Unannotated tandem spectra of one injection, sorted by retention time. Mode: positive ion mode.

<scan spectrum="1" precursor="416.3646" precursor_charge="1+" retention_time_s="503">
<peaks>
<peak peak_mz="122.0726" abundance="40"/>
<peak peak_mz="150.0675" abundance="203"/>
<peak peak_mz="151.0755" abundance="862"/>
<peak peak_mz="152.0830" abundance="70"/>
<peak peak_mz="164.0831" abundance="39"/>
<peak peak_mz="191.1071" abundance="252"/>
<peak peak_mz="306.0330" abundance="38"/>
<peak peak_mz="306.0687" abundance="53"/>
<peak peak_mz="306.0985" abundance="65"/>
<peak peak_mz="416.3654" abundance="1000"/>
</peaks>
</scan>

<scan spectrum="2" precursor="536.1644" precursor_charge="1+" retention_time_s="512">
<peaks>
<peak peak_mz="91.0580" abundance="84"/>
<peak peak_mz="149.0449" abundance="195"/>
<peak peak_mz="167.0556" abundance="241"/>
<peak peak_mz="239.0955" abundance="65"/>
<peak peak_mz="281.0513" abundance="198"/>
<peak peak_mz="283.0305" abundance="59"/>
<peak peak_mz="299.0618" abundance="1000"/>
<peak peak_mz="344.9768" abundance="139"/>
<peak peak_mz="359.0282" abundance="90"/>
<peak peak_mz="415.0371" abundance="140"/>
</peaks>
</scan>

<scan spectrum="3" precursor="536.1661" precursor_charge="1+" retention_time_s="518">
<peaks>
<peak peak_mz="91.0579" abundance="103"/>
<peak peak_mz="149.0450" abundance="232"/>
<peak peak_mz="167.0555" abundance="247"/>
<peak peak_mz="239.0953" abundance="68"/>
<peak peak_mz="281.0511" abundance="214"/>
<peak peak_mz="283.0306" abundance="65"/>
<peak peak_mz="299.0617" abundance="1000"/>
<peak peak_mz="344.9767" abundance="159"/>
<peak peak_mz="359.0293" abundance="89"/>
<peak peak_mz="415.0372" abundance="154"/>
</peaks>
</scan>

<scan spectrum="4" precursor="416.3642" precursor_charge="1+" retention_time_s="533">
<peaks>
<peak peak_mz="150.0674" abundance="232"/>
<peak peak_mz="151.0755" abundance="969"/>
<peak peak_mz="152.0835" abundance="123"/>
<peak peak_mz="164.0833" abundance="49"/>
<peak peak_mz="191.1068" abundance="291"/>
<peak peak_mz="416.3651" abundance="1000"/>
</peaks>
</scan>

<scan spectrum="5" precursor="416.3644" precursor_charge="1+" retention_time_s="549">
<peaks>
<peak peak_mz="150.0677" abundance="211"/>
<peak peak_mz="151.0756" abundance="988"/>
<peak peak_mz="152.0836" abundance="114"/>
<peak peak_mz="164.0838" abundance="41"/>
<peak peak_mz="191.1068" abundance="281"/>
<peak peak_mz="306.1125" abundance="62"/>
<peak peak_mz="416.3652" abundance="1000"/>
</peaks>
</scan>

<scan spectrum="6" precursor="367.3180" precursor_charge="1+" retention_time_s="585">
<peaks>
<peak peak_mz="306.1747" abundance="106"/>
<peak peak_mz="306.2042" abundance="133"/>
<peak peak_mz="306.2330" abundance="72"/>
<peak peak_mz="323.0277" abundance="54"/>
<peak peak_mz="367.3181" abundance="1000"/>
</peaks>
</scan>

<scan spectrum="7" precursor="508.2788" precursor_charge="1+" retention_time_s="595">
<peaks>
<peak peak_mz="213.1637" abundance="79"/>
<peak peak_mz="227.1788" abundance="44"/>
<peak peak_mz="319.2418" abundance="46"/>
<peak peak_mz="337.2533" abundance="53"/>
<peak peak_mz="339.2580" abundance="42"/>
<peak peak_mz="355.2633" abundance="1000"/>
<peak peak_mz="356.2665" abundance="76"/>
<peak peak_mz="357.2697" abundance="730"/>
<peak peak_mz="373.2737" abundance="468"/>
<peak peak_mz="375.2803" abundance="357"/>
</peaks>
</scan>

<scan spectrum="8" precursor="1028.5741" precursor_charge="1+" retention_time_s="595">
<peaks>
<peak peak_mz="337.2542" abundance="53"/>
<peak peak_mz="355.2632" abundance="1000"/>
<peak peak_mz="373.2740" abundance="820"/>
<peak peak_mz="408.3107" abundance="145"/>
<peak peak_mz="426.3250" abundance="54"/>
</peaks>
</scan>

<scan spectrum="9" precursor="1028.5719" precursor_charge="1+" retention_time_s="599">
<peaks>
<peak peak_mz="355.2633" abundance="1000"/>
<peak peak_mz="373.2740" abundance="932"/>
<peak peak_mz="408.3099" abundance="137"/>
</peaks>
</scan>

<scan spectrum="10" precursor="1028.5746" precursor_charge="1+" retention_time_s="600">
<peaks>
<peak peak_mz="337.2540" abundance="47"/>
<peak peak_mz="355.2634" abundance="1000"/>
<peak peak_mz="373.2739" abundance="836"/>
<peak peak_mz="408.3105" abundance="190"/>
</peaks>
</scan>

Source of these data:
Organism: Mus musculus
MS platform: Q Exactive
Sample: extract: methanol-water (4:1); health: healthy; method: C18 reverse phase, positive ESI, Q Exactive; material: feces
Project: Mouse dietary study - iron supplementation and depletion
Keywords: Dietary study, iron, metals
Accession: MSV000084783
